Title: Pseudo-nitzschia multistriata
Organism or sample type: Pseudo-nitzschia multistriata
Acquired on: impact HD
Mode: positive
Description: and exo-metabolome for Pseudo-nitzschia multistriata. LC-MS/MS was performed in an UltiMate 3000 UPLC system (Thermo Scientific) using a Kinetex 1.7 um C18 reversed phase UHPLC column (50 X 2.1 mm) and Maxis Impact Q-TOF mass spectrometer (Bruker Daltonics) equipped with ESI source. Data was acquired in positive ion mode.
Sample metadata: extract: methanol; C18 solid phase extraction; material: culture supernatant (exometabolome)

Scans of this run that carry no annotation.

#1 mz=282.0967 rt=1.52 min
peak_mz	107.0433	110.0307	111.0384	119.0450	123.0409	124.0488	135.0444	137.0486	144.0145	147.0475	161.0653	165.0585	167.0641	182.0659	221.1168	253.0927	280.1100	280.1701
I	8	57	7	11	100	76	9	10	9	9	12	8	16	6	12	19	11	11

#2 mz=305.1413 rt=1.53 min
peak_mz	95.0079	100.0354	105.0284	107.0453	123.0420	135.0462	137.0636	145.0356	151.0437	159.0381	164.0415	164.0786	179.0391	203.0306	214.0961	219.0323	303.1284	305.1409
I	7	6	6	7	8	9	11	6	11	6	7	11	8	7	8	6	7	100

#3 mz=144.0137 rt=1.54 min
peak_mz	70.9467	98.9837	111.9822	112.9898	113.9948	126.0001	144.0140
I	4	5	31	100	3	27	28

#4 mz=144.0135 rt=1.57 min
peak_mz	80.0042	85.9719	98.9838	111.9817	112.9900	113.9918	126.0001	144.0140
I	4	3	3	27	100	8	22	24

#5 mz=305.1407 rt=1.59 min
peak_mz	99.0006	106.0451	107.0467	109.0257	121.0618	129.0204	152.0322	161.0650	162.0234	163.0458	164.0818	165.0579	172.0739	260.0044	262.9956	303.1304	303.1658	305.1428
I	7	7	8	7	7	8	8	8	7	9	7	7	7	8	7	12	10	100

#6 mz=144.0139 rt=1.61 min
peak_mz	70.9458	98.9841	111.9815	112.9900	113.9934	114.9864	125.9998	144.0143
I	4	6	31	100	7	3	24	33

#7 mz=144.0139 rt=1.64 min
peak_mz	111.9821	112.9900	113.9825	114.9868	125.9999	144.0142
I	32	100	3	4	15	23

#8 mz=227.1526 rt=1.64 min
peak_mz	79.0079	81.0259	95.0062	95.0434	99.0019	100.0703	101.0738	107.0065	107.0447	109.0254	111.0077	111.0385	118.9032	125.0220	129.0327	144.0119	174.9537	184.9440
I	7	8	26	7	24	100	8	7	10	8	9	7	8	12	7	9	10	10

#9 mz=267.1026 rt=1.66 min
peak_mz	80.9996	109.0242	122.0362	123.0411	135.0455	138.9827	140.0481	143.0490	145.0668	147.0523	174.0725	176.0432	187.0828	203.1232	209.0529	232.0852	248.0821	267.1027
I	10	10	27	100	7	7	7	10	8	8	11	7	8	7	10	8	7	31

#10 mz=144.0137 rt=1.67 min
peak_mz	70.9461	80.0049	111.9821	112.9900	113.9916	126.0000	144.0141
I	3	5	30	100	3	21	23

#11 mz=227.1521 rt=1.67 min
peak_mz	83.0405	93.0250	95.0063	97.0211	99.0013	100.0702	105.0258	107.0461	109.0260	117.0315	119.0480	121.0263	122.0603	133.0598	135.0496	137.0228	149.0638	181.0037
I	14	10	38	7	14	100	6	6	29	7	9	7	6	9	6	12	6	6

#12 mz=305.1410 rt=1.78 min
peak_mz	95.0059	118.0462	119.0520	121.0662	123.0043	123.0394	146.0355	149.0276	151.0617	162.0585	172.0853	200.1368	202.0967	205.0940	275.1020	281.9008	303.1428	305.1407
I	10	12	5	5	5	6	5	5	6	7	8	9	5	5	5	5	7	100

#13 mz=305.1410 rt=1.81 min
peak_mz	95.0064	107.0419	111.0380	118.0479	127.0367	137.0292	139.0420	147.0502	151.0781	169.0570	186.9165	187.0671	198.0632	235.0754	263.8852	287.1291	303.1145	305.1418
I	8	5	7	15	5	7	5	5	5	6	7	5	6	4	13	6	5	100

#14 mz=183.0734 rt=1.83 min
peak_mz	79.0083	81.0230	91.0097	93.0265	95.0447	97.0216	97.9268	105.0036	105.0286	109.0250	113.9227	119.0457	121.0265	123.0444	125.0226	131.9382	137.0612	167.0432
I	16	30	15	16	16	100	23	14	20	20	16	21	14	33	61	21	17	14

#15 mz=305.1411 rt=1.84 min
peak_mz	96.0468	99.0014	109.0234	118.0443	129.0311	133.0636	156.9580	209.0912	303.1342	305.1421
I	6	10	6	6	9	6	5	8	5	100

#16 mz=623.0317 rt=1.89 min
peak_mz	289.9252	291.9198	331.9398	333.9358	351.9476	353.9418	393.9601	413.9678	415.9638	455.9801	457.9768	475.9871	477.9836	478.9811	540.0026	541.0051	558.0123	623.0316
I	5	4	10	4	7	4	19	13	12	17	7	20	32	4	88	11	31	100

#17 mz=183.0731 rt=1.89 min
peak_mz	79.0071	81.0239	91.0116	95.0051	95.0421	97.0221	97.9260	98.0248	99.0015	109.0252	109.0618	113.9252	119.0465	123.0428	125.0229	126.0267	131.9402	137.0624
I	16	15	16	15	12	100	15	15	14	16	14	17	20	46	85	13	16	30

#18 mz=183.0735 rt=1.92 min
peak_mz	79.0086	81.0231	91.0110	93.0262	95.0077	95.0423	97.0219	99.0016	105.0271	109.0257	119.0471	123.0419	124.0479	125.0225	131.9397	137.0606	138.9843	147.0450
I	21	14	17	13	14	40	100	17	11	18	19	31	10	79	28	24	12	12

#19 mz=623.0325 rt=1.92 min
peak_mz	289.9265	291.9227	331.9397	351.9470	393.9604	413.9678	415.9645	455.9796	457.9781	475.9879	477.9845	540.0027	541.0052	558.0146	623.0324
I	5	4	10	7	18	9	10	17	5	17	32	81	9	25	100

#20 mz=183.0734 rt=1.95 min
peak_mz	71.0004	79.0069	93.0275	95.0047	95.0428	97.0227	97.9264	99.0028	105.0026	109.0243	113.9231	119.0456	123.0422	125.0233	131.9381	137.0610	147.0468	165.0601
I	12	20	11	10	20	100	17	11	11	19	16	10	31	55	16	19	18	10

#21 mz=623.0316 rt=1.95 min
peak_mz	289.9250	331.9393	351.9478	393.9609	395.9561	413.9669	415.9642	455.9807	457.9778	475.9883	477.9832	478.9811	540.0026	541.0058	558.0146	623.0317
I	6	8	8	17	4	8	10	13	5	16	31	4	78	9	26	100

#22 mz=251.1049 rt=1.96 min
peak_mz	105.0283	152.0048	168.8923	178.0178	179.0228	181.0212	183.0332	184.0303	192.0319	203.0217	203.9140	204.1102	210.0447	211.0465	212.0398	220.0536	221.0572	251.1026
I	5	7	4	4	46	5	11	4	21	5	7	4	100	9	5	68	9	26

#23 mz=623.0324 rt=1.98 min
peak_mz	289.9265	331.9406	351.9479	393.9608	413.9664	415.9637	455.9812	457.9766	475.9873	477.9840	478.9803	540.0031	541.0063	558.0137	623.0322
I	5	8	6	15	11	11	15	4	16	31	4	82	9	29	100

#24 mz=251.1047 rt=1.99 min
peak_mz	91.0111	123.0431	135.0316	152.0085	165.0189	179.0229	180.0257	183.0300	192.0324	193.0364	203.9128	210.0450	211.0502	220.0538	221.0555	251.1046
I	3	5	5	5	4	29	9	19	24	3	6	100	12	58	7	16

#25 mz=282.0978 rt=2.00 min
peak_mz	89.0148	109.0250	110.0316	119.0457	121.0282	122.0333	123.0418	124.0485	125.0237	139.0634	145.0671	147.0520	148.0611	161.0652	221.1180	223.0737	253.0899	280.1725
I	9	11	38	9	7	9	100	69	8	8	8	7	9	8	11	9	8	8

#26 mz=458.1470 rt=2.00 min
peak_mz	110.0301	122.0345	139.0650	221.1194	223.0760	225.0877	249.1190	251.1037	252.1069	253.0905	254.0929	255.1006	281.0891	282.0929	283.0900	314.0724	315.0806	458.1476
I	15	30	9	6	7	8	6	14	9	53	14	14	100	21	11	39	20	19

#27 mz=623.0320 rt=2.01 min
peak_mz	287.9296	289.9269	331.9403	351.9472	353.9424	393.9601	413.9673	415.9628	455.9815	457.9755	475.9883	477.9837	478.9772	540.0035	541.0062	558.0146	623.0320
I	4	4	10	6	4	19	11	13	16	5	17	32	4	84	12	27	100

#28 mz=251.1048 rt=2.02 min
peak_mz	138.0050	152.0075	165.0202	179.0219	180.0287	183.0297	192.0324	210.0448	211.0481	212.0410	220.0543	221.0580	233.0656	234.0461	251.1048
I	3	4	5	42	11	15	16	100	12	5	71	7	5	3	15

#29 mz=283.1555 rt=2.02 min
peak_mz	95.0076	105.0291	109.0237	110.0306	119.0474	121.0640	123.0413	124.0495	129.0316	137.0490	144.0134	147.0478	149.0628	165.0609	173.0662	204.0838	223.0767	281.0881
I	11	14	9	39	7	7	100	38	7	15	9	13	10	8	7	12	10	8

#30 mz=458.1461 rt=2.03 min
peak_mz	110.0317	122.0337	123.0421	124.0494	139.0653	167.0635	251.0955	253.0913	254.0935	255.0996	281.0904	282.0912	283.0866	314.0714	315.0773	316.0750	430.1471	458.1437
I	15	23	15	14	11	9	8	56	9	13	100	16	8	43	35	8	8	29

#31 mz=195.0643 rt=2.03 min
peak_mz	70.9092	81.0247	90.9033	93.0226	95.0060	105.0033	105.0274	110.0316	111.0181	123.0040	131.0133	132.9229	135.0469	138.0319	139.0351	150.9361	168.9510	174.9514
I	5	8	6	5	10	6	5	27	5	10	5	12	16	100	10	47	9	7

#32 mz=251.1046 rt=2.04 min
peak_mz	98.9833	152.0079	165.0159	178.0145	179.0224	180.0268	183.0302	192.0315	203.9146	210.0448	211.0478	220.0537	221.0592	222.0529	234.0467	251.1040
I	4	5	6	3	53	7	11	18	4	100	13	65	7	4	4	21

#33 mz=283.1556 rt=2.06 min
peak_mz	82.0084	89.0144	107.0451	110.0318	122.0343	123.0412	124.0485	131.0500	137.0467	139.0635	144.0130	147.0471	161.0619	163.0404	163.0792	204.0856	221.1150	253.0862
I	8	8	9	36	10	100	48	9	15	12	22	9	8	8	12	10	12	9

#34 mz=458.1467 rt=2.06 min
peak_mz	110.0310	122.0335	123.0410	124.0495	139.0609	167.0618	251.0771	251.1024	253.0902	254.0936	255.0966	281.0887	282.0940	283.0888	314.0708	315.0775	316.0773	458.1469
I	8	28	13	6	6	8	4	4	48	4	9	100	19	10	41	37	6	25

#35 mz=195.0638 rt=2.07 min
peak_mz	83.0150	105.0335	107.0117	107.0449	108.9201	109.0229	110.0309	119.0400	123.0055	132.9216	135.0102	138.0312	139.0379	150.9357	151.0056	168.9501	173.9566	195.0616
I	17	10	7	10	9	8	22	6	9	25	6	100	7	27	13	7	13	33

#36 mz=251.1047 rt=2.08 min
peak_mz	135.0318	152.0092	165.0182	179.0222	180.0274	183.0302	192.0326	210.0445	211.0489	212.0403	220.0543	221.0565	222.0502	251.1032
I	5	3	5	40	7	16	14	100	7	4	55	8	4	18

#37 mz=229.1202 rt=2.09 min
peak_mz	81.0232	91.0118	93.0262	95.0062	97.0205	99.0015	107.0436	109.0243	110.0279	111.0394	121.0660	123.0430	127.0465	135.0433	136.0488	149.0627	151.0805	153.0589
I	9	15	13	100	7	33	18	41	7	16	9	12	7	21	7	18	8	11

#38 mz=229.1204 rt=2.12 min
peak_mz	79.0091	91.0112	93.0276	95.0058	96.0088	99.0018	105.0042	107.0444	109.0250	119.0463	121.0265	121.0635	123.0432	133.0652	135.0450	149.0631	151.0435	169.0950
I	9	14	13	100	8	53	9	13	38	7	8	16	20	11	21	9	15	8

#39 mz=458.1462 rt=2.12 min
peak_mz	110.0321	122.0347	123.0415	167.0647	215.1013	223.0751	229.0804	251.1045	253.0900	254.0931	255.0947	281.0885	282.0923	314.0736	315.0775	316.0752	317.0722	458.1493
I	7	30	8	13	19	8	7	14	48	9	9	100	31	26	31	10	8	26

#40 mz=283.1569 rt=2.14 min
peak_mz	80.9987	89.0152	95.0063	99.0020	109.0243	110.0302	122.0336	123.0415	124.0485	125.0234	137.0481	139.0441	139.0608	145.0673	149.0615	165.0464	167.0615	221.1225
I	23	36	13	15	19	45	25	100	40	13	24	15	23	18	18	15	23	13

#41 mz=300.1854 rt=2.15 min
peak_mz	89.0159	93.0262	99.0020	105.0284	110.0307	122.0343	123.0415	124.0479	133.0500	139.0426	139.0627	144.0137	161.0641	163.0779	165.0598	177.0845	253.0918	281.0897
I	68	16	28	22	65	21	100	47	84	16	20	23	18	16	20	29	29	37

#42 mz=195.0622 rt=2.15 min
peak_mz	83.0152	110.0313	123.0046	135.0446	138.0312	139.0354	150.9354	151.0079	195.0602
I	5	15	11	7	100	7	6	4	36

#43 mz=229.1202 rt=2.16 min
peak_mz	81.0236	83.0028	91.0113	93.0264	95.0065	95.0429	96.0114	99.0013	107.0084	107.0440	109.0245	111.0055	123.0424	133.0649	135.0439	151.0432	153.0600	173.0662
I	7	9	11	11	100	11	7	40	7	14	31	9	9	7	17	9	8	8

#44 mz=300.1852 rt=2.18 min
peak_mz	89.0152	90.0188	93.0264	99.0004	109.0252	110.0304	119.0471	121.0272	123.0426	124.0472	125.0214	133.0499	147.0468	161.0653	177.0836	253.0906	281.0890	283.1554
I	100	7	7	12	10	28	7	7	27	15	7	62	16	12	18	10	12	11

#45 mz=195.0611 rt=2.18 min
peak_mz	83.0142	91.0110	108.9990	110.0315	123.0049	138.0313	139.0334	150.9380	151.0105	195.0601
I	4	6	6	27	12	100	9	3	3	32

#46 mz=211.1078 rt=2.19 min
peak_mz	71.0018	79.0091	81.0237	91.0105	95.0058	96.0101	99.0020	105.0299	107.0454	109.0245	109.0597	111.0402	119.0210	119.0472	133.0657	135.0451	149.0616	153.0585
I	15	12	13	27	100	11	87	40	21	40	11	12	14	12	19	59	15	14

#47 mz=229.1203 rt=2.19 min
peak_mz	83.0042	91.0107	93.0274	95.0065	95.0418	99.0019	105.0269	107.0449	109.0250	111.0421	119.0473	123.0424	131.0492	135.0453	149.0629	153.0589	169.0911	183.0625
I	7	18	9	100	10	61	15	9	44	9	15	19	14	24	12	13	13	9

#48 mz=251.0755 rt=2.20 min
peak_mz	135.0305	152.0074	165.0178	178.0137	179.0223	180.0264	183.0306	192.0319	210.0447	211.0476	212.0419	220.0538	221.0569	234.0469	251.0757
I	4	4	5	4	46	5	14	19	100	9	3	63	8	4	58

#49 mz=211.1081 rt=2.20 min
peak_mz	67.0041	71.0012	79.0077	93.0276	95.0067	99.0022	104.9932	105.0289	107.0452	109.0258	111.0411	123.0422	133.0642	135.0452	149.0634	153.0589	169.0919	196.0732
I	8	8	9	14	100	72	9	18	15	31	9	12	9	32	15	9	9	10

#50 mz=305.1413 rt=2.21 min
peak_mz	95.0428	97.0236	99.0021	105.0279	109.0231	116.0316	119.0467	123.0416	135.0450	137.0249	145.0664	146.0364	149.0621	153.0569	183.0714	205.0945	303.1261	305.1409
I	8	10	10	13	15	8	10	14	15	14	9	8	16	13	9	9	14	100

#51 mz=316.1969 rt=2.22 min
peak_mz	81.0242	84.0360	95.0070	102.0498	103.0523	105.0291	109.0250	110.0301	114.9988	122.0338	123.0414	123.0791	124.0813	128.0702	132.0090	151.0648	159.0488	316.1925
I	14	8	7	100	6	5	8	7	12	28	12	35	6	8	20	6	6	15

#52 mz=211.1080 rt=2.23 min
peak_mz	71.0001	81.0241	91.0109	93.0251	95.0063	96.0088	99.0020	105.0289	107.0085	107.0454	109.0253	111.0410	123.0436	128.0325	133.0634	135.0452	151.0421	153.0596
I	12	8	21	8	100	7	69	16	7	15	22	8	7	8	8	29	7	8

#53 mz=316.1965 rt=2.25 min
peak_mz	99.0022	102.0496	106.0246	109.0258	111.0399	119.0490	122.0340	123.0412	124.0751	131.0501	132.0079	135.0454	149.0650	150.0225	159.0500	225.0809	314.1481	314.1850
I	23	22	25	23	17	20	24	34	26	22	100	28	22	16	18	20	23	17

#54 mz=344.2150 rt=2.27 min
peak_mz	87.0001	89.0155	90.0191	109.0246	118.0472	123.0421	133.0506	134.0528	135.0452	165.0600	177.0828	195.0948	198.0847	239.1291	283.1588	326.1875	327.1847	342.1793
I	5	100	6	8	5	4	88	11	4	4	26	5	6	4	4	5	8	16

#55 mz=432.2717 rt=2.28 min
peak_mz	86.9996	89.0154	110.0318	118.0476	122.0338	123.0417	124.0493	125.0563	133.0502	147.0463	150.0797	167.0640	177.0820	183.0730	215.0997	249.1209	251.1057	430.2216
I	28	75	37	28	23	100	62	15	77	19	20	33	23	16	21	16	30	18

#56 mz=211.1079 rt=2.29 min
peak_mz	71.0013	91.0106	93.0270	95.0064	96.0102	99.0018	105.0290	107.0446	109.0244	111.0413	119.0210	123.0428	133.0653	135.0452	149.0634	153.0587	185.0427	195.0670
I	16	13	10	100	7	63	11	13	18	9	5	5	6	22	5	10	7	6

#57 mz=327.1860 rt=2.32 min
peak_mz	93.0260	95.0061	97.0239	105.0292	109.0255	123.0427	125.0231	135.0447	137.0237	139.0410	145.0670	147.0475	151.0451	161.0661	165.0587	191.0523	307.1317	325.1479
I	23	34	24	23	37	29	22	29	23	29	25	23	23	23	23	27	32	100

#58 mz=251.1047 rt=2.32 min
peak_mz	91.0103	93.0253	95.0057	105.0285	107.0446	109.0246	111.0408	119.0473	123.0423	131.0494	133.0649	147.0468	147.0829	157.0695	159.0507	169.0919	210.0451	251.1048
I	8	12	9	12	6	11	8	7	7	9	7	6	7	6	7	7	6	100

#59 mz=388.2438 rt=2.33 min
peak_mz	89.0155	90.0195	95.0063	99.0025	107.0302	109.0240	118.0480	122.0334	123.0418	133.0502	134.0530	135.0453	177.0830	216.0434	253.0916	282.0915	371.2166	386.2161
I	100	4	4	5	4	7	11	5	7	93	8	6	32	6	4	6	11	5

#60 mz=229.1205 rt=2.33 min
peak_mz	71.0005	81.0233	91.0108	93.0269	95.0064	96.0092	99.0018	100.0063	105.0297	107.0459	109.0249	111.0417	123.0431	133.0659	135.0460	149.0630	153.0575	169.0929
I	9	3	6	9	100	4	54	4	6	4	19	7	3	8	10	3	5	9
